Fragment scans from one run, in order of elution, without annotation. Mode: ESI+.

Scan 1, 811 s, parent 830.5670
59.0443 / 183; 74.0697 / 128; 89.0590 / 139; 115.0798 / 111; 117.0871 / 450; 173.1322 / 106; 175.1419 / 250; 176.1413 / 239; 189.1293 / 183; 196.1345 / 128; 221.0846 / 483; 233.1400 / 317; 234.1805 / 111; 281.0531 / 322; 281.0666 / 217; 327.2544 / 122; 337.2182 / 139; 349.2324 / 172; 355.0665 / 1517; 355.0856 / 593; 397.3877 / 150; 400.9885 / 106; 429.0947 / 317; 433.7403 / 139; 503.0990 / 383; 512.3670 / 122; 596.5899 / 117; 613.0082 / 206; 628.0735 / 106; 674.1182 / 228; 737.5986 / 122; 742.0043 / 111; 786.5419 / 111; 812.7617 / 111; 813.5654 / 261; 830.5687 / 10000

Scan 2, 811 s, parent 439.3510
79.9658 / 3043; 83.0881 / 6811; 94.0722 / 2897; 94.9733 / 2897; 95.0862 / 3187; 97.0997 / 5072; 115.0795 / 2608; 135.1252 / 10000; 141.0927 / 4925; 141.1166 / 2897; 163.1474 / 3333; 206.0160 / 4347; 223.1299 / 2608; 233.2314 / 2608; 239.1733 / 2753; 271.1484 / 4056; 296.2454 / 3333; 389.2825 / 3043; 398.3538 / 5794; 399.2682 / 2608; 399.3530 / 7116; 399.3667 / 4491; 422.3516 / 3043; 432.8791 / 4781

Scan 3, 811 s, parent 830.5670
117.0958 / 131; 188.1073 / 164; 203.1460 / 109; 221.0777 / 109; 221.0898 / 169; 225.0369 / 98; 251.1841 / 109; 281.0534 / 1071; 291.2101 / 109; 341.0306 / 344; 355.0697 / 1072; 355.0806 / 412; 369.3052 / 98; 394.2500 / 131; 429.0790 / 98; 487.2205 / 180; 503.0845 / 104; 503.1142 / 109; 549.0224 / 126; 576.4619 / 98; 577.1293 / 109; 599.1936 / 136; 613.4293 / 109; 621.4377 / 186; 638.4045 / 136; 656.4810 / 197; 671.4423 / 164; 757.5096 / 115; 759.6031 / 186; 768.5636 / 213; 788.0720 / 98; 821.6310 / 109; 823.0648 / 158; 825.0891 / 120; 830.5656 / 10000

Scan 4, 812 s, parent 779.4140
101.0726 / 80; 173.1165 / 80; 227.2042 / 235; 228.2046 / 56; 291.2284 / 76; 309.1999 / 111; 314.1825 / 101; 317.1806 / 58; 333.2788 / 80; 360.9754 / 56; 378.3322 / 74; 409.9309 / 56; 496.3278 / 174; 496.3551 / 60; 550.4471 / 62; 551.4625 / 68; 553.3879 / 58; 610.5197 / 72; 610.7473 / 54; 632.2031 / 157; 686.5328 / 52; 733.5133 / 89; 762.5535 / 87; 779.4186 / 10000

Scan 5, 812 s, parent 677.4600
131.1021 / 1677; 137.1099 / 2953; 140.0788 / 3354; 157.1223 / 10000; 193.1191 / 1476; 205.1945 / 1342; 231.1674 / 1208; 273.2086 / 4094; 289.2170 / 1677; 299.1641 / 1342; 349.2664 / 1811; 365.3447 / 1208; 401.1809 / 1342; 427.2063 / 3087; 445.2804 / 2886; 519.3766 / 2348; 546.5295 / 2081; 547.4288 / 3421; 564.4298 / 2081; 565.4292 / 2081; 598.4644 / 1543; 603.4107 / 1342; 620.0676 / 1744; 625.3661 / 1476; 632.5351 / 1677; 636.4711 / 1409; 642.5493 / 1275; 660.5626 / 1409; 670.2420 / 1744

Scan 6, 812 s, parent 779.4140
115.0787 / 53; 117.0908 / 69; 133.0896 / 80; 175.1387 / 288; 227.1984 / 207; 249.1942 / 129; 252.2042 / 102; 270.2090 / 51; 425.2090 / 56; 496.3232 / 78; 511.3831 / 66; 578.3745 / 62; 592.4929 / 69; 614.9430 / 75; 634.0347 / 58; 663.9387 / 66; 761.5568 / 76; 762.5968 / 95; 765.7480 / 55; 779.4194 / 10000

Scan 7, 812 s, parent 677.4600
60.0576 / 477; 117.0879 / 301; 143.1126 / 465; 157.1203 / 289; 169.1689 / 276; 175.1328 / 251; 209.1451 / 289; 215.1605 / 226; 240.8665 / 251; 280.1023 / 816; 281.2432 / 301; 291.2200 / 452; 294.2888 / 251; 302.2170 / 226; 312.1256 / 226; 314.2475 / 339; 331.2610 / 414; 401.1974 / 264; 405.3879 / 678; 433.3434 / 239; 461.4604 / 327; 505.3444 / 289; 510.8263 / 327; 525.2482 / 766; 565.3278 / 239; 604.4067 / 289; 609.4673 / 239; 615.5003 / 603; 637.4437 / 226; 638.4557 / 301; 659.3887 / 239; 677.4628 / 10000

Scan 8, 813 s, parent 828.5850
98.9890 / 2121; 117.0885 / 6893; 129.1285 / 1667; 157.1066 / 2272; 175.1372 / 2121; 185.1230 / 2500; 186.1228 / 8483; 233.1749 / 1818; 235.1599 / 1818; 250.1978 / 4242; 255.1587 / 3939; 264.1770 / 1818; 273.1915 / 1818; 290.1504 / 1667; 292.2038 / 8410; 302.6983 / 1818; 331.2147 / 2197; 366.2784 / 2272; 371.2313 / 1742; 441.3381 / 1969; 488.3125 / 2046; 501.2355 / 2121; 545.4573 / 1667; 563.3896 / 1894; 564.2626 / 2197; 579.3490 / 1818; 661.4457 / 1590; 685.6189 / 2197; 712.1863 / 1742; 729.5108 / 1667; 767.5136 / 1818; 796.5690 / 3031; 812.6004 / 2121; 828.5756 / 10000

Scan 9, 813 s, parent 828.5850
99.0792 / 1610; 117.0886 / 5830; 117.1005 / 4963; 137.9064 / 1476; 157.1048 / 2482; 157.1233 / 5229; 175.1299 / 2817; 176.1353 / 1676; 176.1481 / 2415; 186.1174 / 2615; 215.1397 / 2146; 217.1762 / 1610; 244.1542 / 1476; 291.2272 / 4492; 302.2036 / 2213; 371.2327 / 1743; 389.2580 / 2883; 433.2916 / 1743; 477.3297 / 1476; 527.3630 / 1810; 540.2307 / 1877; 546.3735 / 1743; 562.5093 / 1409; 563.3672 / 1810; 568.2446 / 2012; 639.4148 / 2012; 662.4830 / 4226; 814.0071 / 1409; 828.5812 / 10000

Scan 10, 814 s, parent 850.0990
89.0654 / 2455; 99.0812 / 1909; 101.1050 / 6455; 117.0910 / 9092; 133.0854 / 2181; 157.1018 / 2546; 157.1227 / 3000; 179.1165 / 5000; 186.1283 / 3728; 192.1277 / 2910; 206.1462 / 3364; 215.1455 / 8926; 215.1578 / 9531; 223.1414 / 7910; 244.1563 / 3455; 244.1730 / 2091; 252.1574 / 2363; 252.1713 / 5635; 259.1674 / 2546; 268.0227 / 3455; 273.1834 / 4456; 331.2460 / 3364; 363.2338 / 2637; 380.2633 / 2000; 462.4012 / 2091; 505.3435 / 3728; 518.4023 / 4456; 535.3465 / 2817; 593.3795 / 2181; 695.4637 / 8545; 752.4912 / 3635; 763.0280 / 2455; 763.5254 / 2000; 788.6004 / 5000; 816.6801 / 2910; 850.0999 / 10000

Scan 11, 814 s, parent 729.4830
101.0974 / 132; 115.0770 / 191; 117.0910 / 198; 118.0978 / 230; 159.1026 / 290; 196.1277 / 119; 282.1661 / 119; 298.2899 / 138; 355.0986 / 375; 371.0004 / 145; 371.2394 / 151; 401.2258 / 125; 417.2051 / 132; 455.2946 / 145; 469.3023 / 158; 480.9736 / 132; 504.7097 / 125; 535.4722 / 178; 541.3958 / 132; 545.9901 / 217; 554.4598 / 145; 572.4011 / 138; 577.4640 / 514; 589.4300 / 145; 598.5212 / 132; 604.4103 / 323; 649.4395 / 165; 662.4636 / 138; 667.4732 / 132; 711.7483 / 132; 712.4808 / 250; 712.6465 / 323; 729.4871 / 10000

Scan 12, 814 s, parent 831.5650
91.0536 / 266; 139.0752 / 177; 175.1341 / 355; 217.1762 / 193; 221.0801 / 900; 221.0899 / 465; 263.1586 / 169; 281.0511 / 1169; 282.0413 / 153; 282.0522 / 193; 291.2069 / 298; 292.2149 / 210; 341.0158 / 371; 355.0609 / 1014; 355.0731 / 3489; 356.0811 / 905; 369.1214 / 355; 369.1373 / 193; 370.1153 / 193; 381.2485 / 234; 415.0345 / 540; 429.0886 / 580; 503.1172 / 861; 542.3889 / 193; 564.0953 / 169; 577.0960 / 226; 577.1386 / 654; 578.1442 / 258; 603.5344 / 306; 685.5359 / 427; 706.3535 / 161; 796.6273 / 169; 812.6399 / 185; 813.6332 / 234; 813.7866 / 202; 831.5674 / 10000

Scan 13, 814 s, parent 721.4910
97.0632 / 146; 246.1997 / 161; 258.1666 / 499; 276.1451 / 153; 335.2697 / 169; 367.1791 / 153; 446.2266 / 315; 464.3207 / 153; 466.3628 / 153; 524.5477 / 138; 551.4419 / 176; 575.4380 / 169; 576.9134 / 138; 621.4385 / 138; 624.5911 / 169; 677.5826 / 184; 685.5564 / 161; 709.1229 / 138; 719.9673 / 192; 721.5010 / 10000

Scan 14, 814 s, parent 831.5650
166.0556 / 138; 175.1316 / 170; 184.1104 / 138; 221.0857 / 311; 221.0959 / 241; 233.1412 / 295; 281.0519 / 1292; 282.0409 / 144; 282.0562 / 157; 295.1077 / 400; 327.2573 / 210; 341.0218 / 131; 355.0750 / 2812; 356.0724 / 472; 356.0874 / 216; 369.1275 / 216; 402.2185 / 262; 413.2733 / 125; 429.0853 / 1055; 430.0943 / 131; 480.3794 / 177; 503.0933 / 125; 519.8602 / 151; 527.3582 / 138; 554.3948 / 184; 621.6793 / 203; 684.0161 / 216; 708.3655 / 236; 721.4696 / 177; 773.5830 / 144; 795.5326 / 262; 831.5673 / 10000

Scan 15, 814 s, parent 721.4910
117.0935 / 1544; 125.1327 / 3751; 167.1040 / 1397; 170.0882 / 1765; 214.1461 / 1397; 231.1383 / 1471; 234.1822 / 2132; 240.1740 / 1544; 255.2354 / 2573; 262.2245 / 1323; 283.1821 / 2132; 302.2134 / 10000; 323.2646 / 1765; 327.1973 / 1471; 350.2175 / 1544; 388.3489 / 1323; 447.4592 / 2573; 448.0004 / 2353; 448.1701 / 1397; 449.3184 / 1397; 505.3482 / 2206; 532.4050 / 3382; 541.3548 / 1985; 547.5261 / 1471; 576.1981 / 1397; 591.5206 / 1471; 601.2195 / 1544; 637.3909 / 1618; 658.6098 / 1471; 659.5521 / 1838; 675.3716 / 1544; 677.4808 / 2353; 692.4275 / 1471; 703.4222 / 1765; 703.5416 / 1765; 704.5791 / 2132

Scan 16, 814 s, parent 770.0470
101.0590 / 3865; 115.0706 / 1545; 133.0870 / 3091; 181.1057 / 2834; 187.1265 / 2318; 193.0118 / 1890; 200.1761 / 5322; 207.1226 / 2233; 215.1396 / 2147; 233.1774 / 2490; 236.1592 / 2061; 244.1549 / 1545; 253.1287 / 1803; 322.7252 / 1545; 389.2553 / 2233; 398.2375 / 2061; 403.2792 / 1890; 406.0991 / 2233; 430.2787 / 1890; 434.2906 / 2147; 449.3221 / 1718; 497.3821 / 1631; 505.3273 / 2061; 507.3422 / 1631; 552.5092 / 1631; 564.3887 / 2318; 587.3646 / 2233; 603.5753 / 1718; 667.4115 / 1718; 719.5200 / 2490; 730.9706 / 2233; 751.5799 / 1545; 753.6550 / 1803; 770.0355 / 10000; 770.0562 / 3394

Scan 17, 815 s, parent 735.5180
59.0533 / 2329; 79.0673 / 3609; 99.0885 / 5474; 108.0834 / 8731; 117.0902 / 10000; 117.0960 / 2780; 159.1610 / 2910; 173.0827 / 2096; 175.1306 / 7243; 175.1415 / 3234; 212.1716 / 2678; 213.1608 / 3259; 224.1639 / 2096; 227.2035 / 8267; 234.1799 / 2096; 277.2172 / 2678; 351.2294 / 6172; 403.2357 / 3494; 428.3704 / 3145; 457.3644 / 2212; 467.3792 / 2910; 499.3693 / 2678; 508.4644 / 2445; 587.4716 / 2561; 654.4740 / 4075; 654.5043 / 2445; 655.6179 / 5122; 665.7275 / 7686; 679.4866 / 3726; 697.4474 / 3494; 708.4406 / 2329

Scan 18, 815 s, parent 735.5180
59.0504 / 4766; 74.1025 / 2383; 87.0373 / 1764; 103.0736 / 1764; 108.0800 / 3073; 108.0870 / 8350; 108.0917 / 3795; 115.0700 / 5385; 117.0932 / 6884; 133.0923 / 2207; 137.1054 / 6884; 175.1263 / 3602; 175.1338 / 4237; 176.1353 / 3971; 204.1602 / 3529; 210.1509 / 2912; 233.1723 / 2118; 291.2174 / 2118; 309.2357 / 3971; 347.2508 / 1764; 367.2274 / 2470; 437.2187 / 2207; 462.2876 / 1942; 478.7801 / 2207; 491.2584 / 1764; 491.7915 / 2383; 504.2768 / 1764; 509.4400 / 2030; 530.4089 / 1853; 533.2950 / 2912; 561.3664 / 2207; 583.3005 / 1764; 642.5930 / 2295; 651.4413 / 2207; 694.9570 / 2207; 735.5186 / 10000

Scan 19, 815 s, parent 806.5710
115.0772 / 1751; 117.0971 / 2997; 134.0934 / 2167; 157.9418 / 7083; 175.1270 / 5168; 175.1374 / 4667; 186.1213 / 5333; 186.1352 / 1917; 215.1410 / 2333; 230.9796 / 2084; 233.1795 / 1667; 244.1662 / 10000; 255.1607 / 1667; 294.7124 / 2835; 385.0939 / 1751; 429.2704 / 1833; 447.2957 / 1584; 485.2600 / 2000; 494.2854 / 3333; 607.4025 / 1751; 679.4644 / 1667; 707.6327 / 1917; 758.0007 / 2251; 771.6147 / 1584; 778.5460 / 2333; 789.6135 / 2333; 793.5356 / 1751; 798.5380 / 1751; 806.5786 / 3461

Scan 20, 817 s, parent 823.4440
117.0947 / 51; 137.1163 / 60; 233.1721 / 53; 279.2383 / 60; 334.2437 / 79; 412.3186 / 55; 419.4019 / 66; 489.3400 / 51; 633.4463 / 87; 760.6038 / 51; 802.4991 / 74; 807.9562 / 55; 823.4450 / 10000

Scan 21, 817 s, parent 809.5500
98.0946 / 112; 117.0868 / 112; 338.2429 / 118; 375.2408 / 267; 376.1917 / 186; 426.9689 / 149; 478.3596 / 230; 491.2972 / 131; 510.4515 / 112; 527.1641 / 205; 549.4393 / 149; 555.2854 / 180; 573.4002 / 180; 606.1652 / 124; 677.9384 / 149; 727.5895 / 118; 732.5653 / 118; 746.6947 / 131; 773.5612 / 112; 776.5035 / 186; 783.5513 / 193; 809.5531 / 10000

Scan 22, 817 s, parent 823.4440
207.1302 / 59; 249.2666 / 64; 297.1620 / 59; 369.3928 / 87; 432.2583 / 78; 449.3853 / 59; 628.9233 / 59; 690.9706 / 64; 722.9130 / 57; 739.4102 / 57; 744.5816 / 78; 823.4456 / 10000

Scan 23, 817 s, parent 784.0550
59.0492 / 3386; 59.0528 / 4497; 98.0730 / 1377; 117.0935 / 1770; 175.1380 / 1704; 185.1265 / 1770; 186.1229 / 10000; 193.1344 / 1377; 215.1385 / 2688; 215.1537 / 1442; 233.0521 / 1704; 235.1662 / 1573; 238.1752 / 1573; 244.1642 / 3064; 251.1770 / 2491; 273.1930 / 1573; 291.2203 / 1377; 293.2129 / 1704; 302.1907 / 1377; 331.2506 / 3408; 355.0907 / 1573; 371.2456 / 2622; 447.2778 / 1704; 547.5085 / 1442; 595.9210 / 1442; 619.4881 / 2622; 622.4166 / 3735; 642.2781 / 1442; 661.4438 / 1573; 695.3466 / 1901; 738.6747 / 1508; 739.5965 / 2949; 743.4423 / 1377; 775.6768 / 1442

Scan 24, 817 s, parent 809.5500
115.0755 / 109; 123.0752 / 119; 127.0520 / 184; 144.1054 / 149; 159.1393 / 124; 167.1070 / 119; 175.1250 / 99; 226.0497 / 104; 255.2134 / 144; 276.2241 / 99; 298.7469 / 149; 300.1881 / 94; 301.1815 / 94; 333.2489 / 119; 335.2781 / 89; 337.2090 / 114; 423.2990 / 199; 425.2674 / 109; 429.2567 / 89; 541.1453 / 293; 548.9974 / 99; 554.2435 / 134; 584.1508 / 99; 617.5637 / 129; 637.4157 / 89; 643.5598 / 109; 644.1013 / 169; 661.9599 / 139; 665.7642 / 104; 748.5784 / 114; 750.5079 / 119; 774.4844 / 119; 774.6685 / 154; 782.4840 / 303; 809.5531 / 10000

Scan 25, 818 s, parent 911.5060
117.0868 / 164; 159.1441 / 392; 233.1833 / 219; 291.2281 / 975; 349.2596 / 164; 408.3133 / 219; 439.2913 / 200; 463.7634 / 191; 469.5362 / 182; 490.9617 / 191; 491.2304 / 228; 528.3578 / 173; 536.0884 / 182; 601.4664 / 200; 621.4302 / 228; 640.4477 / 237; 721.8101 / 191; 740.6483 / 164; 743.4963 / 228; 769.5038 / 392; 774.9560 / 246; 819.2997 / 264; 823.4073 / 191; 832.6346 / 164; 850.6190 / 164; 909.6880 / 164; 911.4932 / 10000

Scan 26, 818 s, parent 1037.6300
104.1054 / 116; 177.1213 / 165; 207.0374 / 116; 213.1234 / 92; 355.0733 / 97; 425.2885 / 92; 429.0824 / 121; 468.8481 / 97; 594.2832 / 92; 617.1367 / 116; 623.9128 / 116; 663.3855 / 87; 758.0411 / 461; 787.5360 / 141; 809.0585 / 87; 895.6733 / 121; 941.6203 / 170; 966.6691 / 97; 992.5524 / 116; 995.1741 / 102; 1010.2208 / 116; 1019.3602 / 87; 1019.9154 / 102; 1033.1891 / 116; 1037.6156 / 10000

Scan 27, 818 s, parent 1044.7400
117.0898 / 1487; 291.2179 / 2148; 383.2033 / 1817; 401.2040 / 2397; 527.3574 / 4463; 528.3521 / 4626; 529.3708 / 1817; 631.3558 / 1817; 656.4282 / 1570; 669.3444 / 2397; 676.2964 / 2148; 726.3635 / 2231; 727.4635 / 4710; 733.4868 / 1487; 769.8278 / 2397; 771.7427 / 2892; 774.5415 / 1652; 802.5652 / 1487; 839.4889 / 1570; 853.6212 / 10000; 855.4856 / 1736; 891.5353 / 3139; 925.6373 / 1487; 962.9268 / 1487; 1016.4781 / 1817; 1024.8047 / 1570; 1035.5765 / 3718

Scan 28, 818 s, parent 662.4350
79.0572 / 417; 98.0952 / 386; 103.0761 / 309; 109.0976 / 370; 115.0746 / 432; 205.1893 / 370; 245.1971 / 324; 291.1232 / 309; 372.4206 / 448; 379.2119 / 432; 392.7593 / 432; 399.6587 / 340; 445.2661 / 309; 454.3353 / 370; 459.1898 / 463; 495.2597 / 278; 495.2938 / 479; 523.4613 / 479; 551.3207 / 370; 601.4220 / 309; 607.3841 / 278; 619.5034 / 293; 662.4421 / 10000

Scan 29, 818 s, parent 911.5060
131.0675 / 131; 193.1528 / 244; 211.1287 / 119; 232.1596 / 131; 235.2101 / 107; 455.2993 / 166; 574.4488 / 149; 613.2405 / 154; 613.5395 / 113; 639.8951 / 131; 655.9304 / 178; 733.0401 / 321; 788.5900 / 154; 790.5766 / 119; 830.9156 / 149; 837.1036 / 107; 888.6631 / 113; 911.4975 / 10000

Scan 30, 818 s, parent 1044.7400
201.1112 / 276; 207.1309 / 888; 289.1256 / 291; 515.3090 / 305; 528.3649 / 582; 572.9562 / 335; 596.5096 / 276; 626.4861 / 480; 657.6694 / 378; 677.4378 / 262; 687.2126 / 305; 727.4576 / 364; 727.4848 / 422; 729.3734 / 320; 748.4866 / 262; 765.9869 / 276; 785.8264 / 407; 816.5528 / 407; 850.5594 / 262; 855.4835 / 262; 1024.8915 / 305; 1044.7455 / 10000

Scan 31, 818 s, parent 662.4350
97.0965 / 4516; 99.0833 / 3710; 149.0981 / 3388; 152.0480 / 3064; 177.1652 / 4194; 217.1582 / 3225; 219.2067 / 2903; 239.1941 / 3388; 283.1637 / 2903; 283.2420 / 5806; 346.1389 / 2903; 373.0918 / 2903; 382.2025 / 3225; 393.1422 / 5161; 421.2657 / 2903; 433.0732 / 3388; 434.2942 / 3710; 468.2484 / 4839; 475.3998 / 3064; 495.2583 / 10000; 498.4246 / 2903; 551.3273 / 8546; 563.3957 / 3388; 607.3739 / 3388; 607.3926 / 3388; 617.2327 / 3388; 618.5366 / 4355; 621.5533 / 3225; 645.4924 / 6128

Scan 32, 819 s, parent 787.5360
99.0780 / 96; 100.1140 / 87; 115.0812 / 87; 117.0876 / 92; 132.1007 / 105; 133.0874 / 79; 175.1327 / 205; 180.1779 / 170; 233.1624 / 79; 261.1202 / 83; 320.2219 / 161; 333.1765 / 87; 372.2328 / 118; 375.3313 / 87; 377.7803 / 118; 425.3582 / 183; 508.3986 / 214; 525.3587 / 92; 548.3351 / 96; 550.8145 / 92; 568.4771 / 144; 622.7899 / 105; 632.3978 / 96; 664.2269 / 122; 689.4691 / 79; 690.7180 / 83; 742.5806 / 153; 767.0038 / 87; 773.0196 / 118; 784.3434 / 105; 787.5388 / 10000

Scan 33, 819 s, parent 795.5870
79.0511 / 2185; 117.0883 / 2988; 118.0985 / 5747; 138.0927 / 2414; 157.1176 / 2759; 175.1356 / 2988; 185.1385 / 3104; 186.1227 / 2299; 186.1348 / 4253; 227.2017 / 2185; 234.1764 / 4943; 241.1611 / 2185; 273.2097 / 4482; 291.2044 / 4137; 291.2306 / 3908; 338.3043 / 2414; 349.2558 / 2414; 350.2644 / 5057; 367.2686 / 3792; 387.1209 / 2299; 407.3069 / 2644; 463.0363 / 2988; 523.3785 / 3333; 523.4284 / 2988; 567.3898 / 3104; 582.4272 / 2644; 619.5556 / 2874; 637.4302 / 3217; 673.9734 / 2988; 697.6116 / 6476; 716.5584 / 2299; 733.5681 / 2299; 742.5409 / 2414; 743.6016 / 2299; 795.5856 / 10000

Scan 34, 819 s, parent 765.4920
101.0541 / 4309; 115.0735 / 2269; 117.0899 / 10000; 117.0960 / 5675; 139.1123 / 2382; 157.1167 / 5671; 166.1694 / 3516; 175.1319 / 5446; 176.1374 / 4538; 216.1748 / 2608; 243.1568 / 2496; 255.2661 / 3177; 273.2049 / 2496; 302.2120 / 3516; 309.2271 / 3062; 349.2535 / 2608; 359.7166 / 2382; 468.3756 / 3743; 471.2558 / 2382; 483.3885 / 2382; 496.3422 / 2382; 500.3914 / 2723; 586.4626 / 3743; 607.4380 / 2269; 625.5769 / 4880; 647.4074 / 3743; 647.4814 / 4197; 661.9561 / 3516; 683.6163 / 5787; 706.4302 / 2382; 721.4434 / 2723; 729.6129 / 2950; 732.1363 / 4763; 737.3612 / 2382; 744.5335 / 2269

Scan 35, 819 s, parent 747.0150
59.0492 / 2800; 79.0656 / 3799; 101.0490 / 2500; 101.0585 / 10000; 113.1027 / 2800; 116.0874 / 3601; 117.0976 / 2500; 118.0928 / 2800; 142.1025 / 2400; 159.1140 / 2300; 187.1315 / 2900; 207.1345 / 6899; 233.1697 / 2100; 233.1899 / 9702; 265.1732 / 2800; 275.1754 / 2000; 275.1904 / 6753; 275.2006 / 3748; 283.2710 / 2400; 298.2168 / 2100; 332.2056 / 2100; 337.2698 / 2500; 347.2107 / 2900; 351.1237 / 2700; 356.2763 / 2600; 381.1653 / 2100; 429.3027 / 3438; 447.2972 / 4900; 453.1519 / 2600; 547.3173 / 2200; 735.1854 / 3000; 735.4907 / 2800; 739.4827 / 2000

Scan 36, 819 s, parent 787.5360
117.0950 / 61; 234.1789 / 102; 261.1390 / 58; 277.1041 / 106; 337.2340 / 58; 375.2476 / 179; 376.2706 / 67; 376.3169 / 86; 384.2861 / 61; 436.2938 / 58; 439.7736 / 67; 449.3732 / 80; 462.2827 / 58; 523.4423 / 58; 537.4056 / 58; 541.7985 / 61; 568.8414 / 67; 609.5052 / 86; 616.3992 / 86; 629.2864 / 70; 642.3752 / 64; 660.5233 / 61; 662.5145 / 58; 714.4759 / 138; 725.4573 / 131; 734.4840 / 83; 736.5070 / 90; 743.4789 / 77; 756.9526 / 77; 770.5483 / 58; 787.5428 / 10000

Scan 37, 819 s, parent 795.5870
57.0360 / 3254; 117.0884 / 4042; 117.0936 / 9792; 135.1020 / 2531; 175.1358 / 3294; 175.1443 / 9683; 177.1684 / 2771; 205.1028 / 2410; 227.1983 / 5062; 233.1719 / 6265; 234.1785 / 5904; 263.1697 / 10000; 267.2317 / 2410; 342.3147 / 3856; 351.6853 / 6265; 389.2590 / 6265; 441.3355 / 2531; 513.4242 / 2410; 586.4559 / 2410; 612.4004 / 3735; 619.4143 / 5062; 633.6139 / 2650; 667.5458 / 3373; 680.3499 / 3133; 704.4677 / 3373; 715.4011 / 2650; 752.4651 / 3373; 760.5931 / 2410; 761.9966 / 3011; 787.9473 / 3616; 795.5825 / 7979

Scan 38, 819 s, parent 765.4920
89.0635 / 2500; 101.0617 / 4737; 101.0710 / 5394; 117.0943 / 7501; 125.1024 / 3027; 137.0959 / 2763; 175.1272 / 2895; 175.1355 / 8340; 179.0998 / 2500; 215.1723 / 3158; 227.1869 / 3158; 233.1750 / 4472; 236.1608 / 2631; 251.1899 / 6316; 260.1920 / 2631; 349.2654 / 2631; 375.2015 / 3290; 391.3491 / 2500; 405.9099 / 2763; 521.3022 / 2763; 523.4085 / 4603; 532.2462 / 3027; 532.2690 / 3684; 533.2791 / 2500; 564.3640 / 2500; 569.0375 / 3158; 597.5420 / 3158; 598.3251 / 2631; 603.5554 / 2895; 634.4863 / 10000; 695.4614 / 7367; 703.5472 / 2895; 747.5148 / 3290; 747.6045 / 2763; 748.4608 / 2763; 763.1715 / 3158

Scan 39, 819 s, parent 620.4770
97.0667 / 407; 108.0857 / 389; 109.1048 / 531; 117.0950 / 336; 155.8526 / 548; 177.1760 / 354; 187.1013 / 318; 199.1689 / 354; 227.1952 / 3354; 227.2036 / 10000; 228.2096 / 4421; 269.2210 / 955; 274.1176 / 389; 290.2516 / 318; 295.2563 / 336; 327.2484 / 371; 343.1156 / 318; 350.3352 / 354; 389.2585 / 1097; 395.2044 / 707; 401.2504 / 478; 405.3770 / 318; 411.1646 / 318; 551.3707 / 654; 553.2775 / 460; 569.3445 / 442; 599.8515 / 991; 602.5162 / 460; 603.3802 / 318; 603.3970 / 318; 614.8978 / 389

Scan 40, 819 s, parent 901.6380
57.0374 / 743; 59.0493 / 403; 117.0963 / 1730; 125.0948 / 382; 158.0969 / 1338; 175.1326 / 870; 186.1324 / 701; 214.0922 / 446; 231.1964 / 382; 233.1708 / 488; 255.2404 / 849; 273.1839 / 382; 273.1997 / 446; 293.2209 / 403; 302.2171 / 701; 354.2495 / 743; 409.2804 / 382; 419.2859 / 382; 453.2616 / 424; 624.2877 / 382; 645.3416 / 403; 661.9273 / 573; 679.4424 / 424; 696.9563 / 531; 736.4559 / 382; 796.5569 / 424; 812.5541 / 382; 816.0341 / 382; 875.3091 / 382; 875.5899 / 488; 883.6290 / 552; 884.5829 / 382; 885.5045 / 552; 901.6252 / 10000

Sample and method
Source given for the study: cover crops
Preparation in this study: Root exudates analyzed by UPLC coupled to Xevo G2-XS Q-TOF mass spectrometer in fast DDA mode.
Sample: material: root exudate
Data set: CoverCrop RootExudates LCMS/MS DDA
Tags: cover crops
